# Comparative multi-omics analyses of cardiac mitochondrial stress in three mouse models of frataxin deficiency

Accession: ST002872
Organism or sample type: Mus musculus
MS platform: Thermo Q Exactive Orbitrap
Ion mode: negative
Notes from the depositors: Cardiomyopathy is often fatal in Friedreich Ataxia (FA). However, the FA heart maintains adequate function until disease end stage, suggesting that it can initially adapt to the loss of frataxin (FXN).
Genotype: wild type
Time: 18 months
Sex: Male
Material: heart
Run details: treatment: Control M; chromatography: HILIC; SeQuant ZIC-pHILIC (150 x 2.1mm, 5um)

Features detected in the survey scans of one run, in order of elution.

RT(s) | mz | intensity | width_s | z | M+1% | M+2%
142 | 121.031 | 1.5e4 | 10 | - | - | -
143 | 187.134 | 7.4e4 | 10 | - | - | -
143 | 149.988 | 6.8e4 | 16 | - | - | -
143 | 162.982 | 6.7e4 | 10 | - | - | -
143 | 213.149 | 5.0e4 | 16 | - | - | -
143 | 552.330 | 4.4e4 | 19 | - | - | -
143 | 199.134 | 2.5e4 | 87 | - | - | -
143 | 159.041 | 1.9e4 | 19 | - | - | -
143 | 349.002 | 1.8e4 | 9 | - | - | -
143 | 218.103 | 1.7e4 | 41 | - | - | -
143 | 313.238 | 1.6e4 | 13 | - | - | -
143 | 106.041 | 1.6e4 | 13 | - | - | -
143 | 150.004 | 1.5e4 | 10 | - | - | -
143 | 122.036 | 1.4e4 | 25 | - | - | -
144 | 272.096 | 5.7e4 | 9 | - | - | -
144 | 225.007 | 3.6e4 | 11 | - | - | -
144 | 311.223 | 3.4e4 | 13 | - | - | -
144 | 118.992 | 2.8e4 | 9 | - | - | -
144 | 163.999 | 2.2e4 | 76 | - | - | -
144 | 245.103 | 1.7e4 | 6 | - | - | -
144 | 132.868 | 1.5e4 | 23 | - | - | -
145 | 320.042 | 1.0e5 | 10 | - | - | -
145 | 183.139 | 5.0e4 | 11 | - | - | -
145 | 85.004 | 3.1e4 | 154 | - | - | -
145 | 496.273 | 3.0e4 | 36 | - | - | -
145 | 152.071 | 2.0e4 | 155 | - | - | -
145 | 128.040 | 1.9e4 | 14 | - | - | -
147 | 260.096 | 4.1e4 | 10 | - | - | -
147 | 195.102 | 1.4e4 | 5 | - | - | -
148 | 185.118 | 1.5e5 | 10 | 1 | 12 | -
148 | 227.041 | 4.5e4 | 10 | - | - | -
148 | 112.988 | 2.7e4 | 23 | - | - | -
148 | 97.041 | 2.4e4 | 175 | - | - | -
148 | 229.144 | 2.2e4 | 19 | - | - | -
148 | 152.001 | 1.9e4 | 199 | - | - | -
148 | 231.087 | 1.7e4 | 16 | - | - | -
148 | 160.025 | 1.6e4 | 22 | - | - | -
149 | 321.044 | 4.6e4 | 14 | - | - | -
149 | 155.082 | 2.0e4 | 15 | - | - | -
149 | 167.108 | 1.8e4 | 6 | - | - | -
149 | 215.129 | 1.6e4 | 19 | - | - | -
150 | 169.123 | 2.7e4 | 14 | - | - | -
150 | 239.165 | 2.1e4 | 6 | - | - | -
150 | 255.088 | 1.9e4 | 14 | - | - | -
152 | 452.278 | 7.7e4 | 23 | 1 | 29 | -
152 | 253.144 | 6.3e4 | 17 | - | - | -
153 | 112.012 | 1.7e4 | 29 | - | - | -
153 | 167.071 | 1.6e4 | 29 | - | - | -
154 | 173.118 | 8.8e4 | 9 | - | - | -
154 | 149.988 | 8.4e4 | 48 | - | - | -
154 | 150.042 | 4.2e4 | 126 | - | - | -
154 | 109.000 | 4.1e4 | 25 | - | - | -
154 | 251.088 | 3.1e4 | 10 | - | - | -
154 | 108.997 | 2.2e4 | 38 | - | - | -
154 | 128.030 | 2.0e4 | 186 | - | - | -
154 | 137.010 | 1.6e4 | 21 | - | - | -
154 | 201.077 | 1.6e4 | 19 | - | - | -
156 | 183.102 | 4.7e4 | 9 | - | - | -
156 | 167.020 | 3.7e4 | 10 | - | - | -
156 | 258.080 | 2.4e4 | 15 | - | - | -
156 | 125.900 | 1.6e4 | 13 | - | - | -
157 | 249.113 | 3.9e4 | 9 | - | - | -
157 | 121.041 | 3.5e4 | 22 | - | - | -
157 | 155.108 | 3.4e4 | 14 | - | - | -
157 | 301.056 | 1.9e4 | 117 | - | - | -
157 | 156.049 | 1.7e4 | 18 | - | - | -
158 | 333.007 | 2.6e4 | 10 | - | - | -
158 | 195.030 | 2.5e4 | 19 | - | - | -
158 | 154.037 | 1.5e4 | 19 | - | - | -
159 | 329.190 | 3.5e4 | 10 | - | - | -
159 | 315.196 | 2.8e4 | 15 | - | - | -
159 | 297.134 | 1.6e4 | 8 | - | - | -
159 | 183.077 | 1.6e4 | 27 | - | - | -
159 | 166.993 | 1.5e4 | 24 | - | - | -
159 | 218.046 | 1.3e4 | 12 | - | - | -
161 | 201.113 | 1.2e5 | 10 | - | - | -
161 | 244.065 | 4.2e4 | 9 | - | - | -
161 | 109.000 | 3.9e4 | 25 | - | - | -
161 | 497.167 | 3.1e4 | 17 | - | - | -
161 | 177.092 | 2.8e4 | 14 | - | - | -
161 | 126.970 | 1.9e4 | 12 | - | - | -
161 | 109.009 | 1.7e4 | 14 | - | - | -
161 | 249.077 | 1.5e4 | 18 | - | - | -
161 | 510.252 | 1.4e4 | 8 | - | - | -
161 | 213.113 | 1.4e4 | 10 | - | - | -
162 | 130.060 | 1.6e4 | 52 | - | - | -
162 | 157.014 | 1.6e4 | 19 | - | - | -
162 | 96.987 | 1.4e4 | 8 | - | - | -
163 | 183.004 | 2.3e4 | 9 | - | - | -
163 | 107.050 | 1.9e4 | 8 | - | - | -
163 | 253.093 | 1.4e4 | 12 | - | - | -
165 | 271.984 | 1.1e5 | 9 | - | - | -
165 | 288.091 | 3.9e4 | 9 | - | - | -
165 | 619.288 | 3.5e4 | 22 | - | - | -
165 | 225.113 | 2.9e4 | 10 | - | - | -
165 | 244.965 | 2.7e4 | 6 | - | - | -
165 | 599.319 | 2.7e4 | 25 | - | - | -
165 | 153.092 | 2.0e4 | 12 | - | - | -
165 | 184.938 | 1.5e4 | 19 | - | - | -
166 | 202.091 | 5.2e4 | 9 | - | - | -
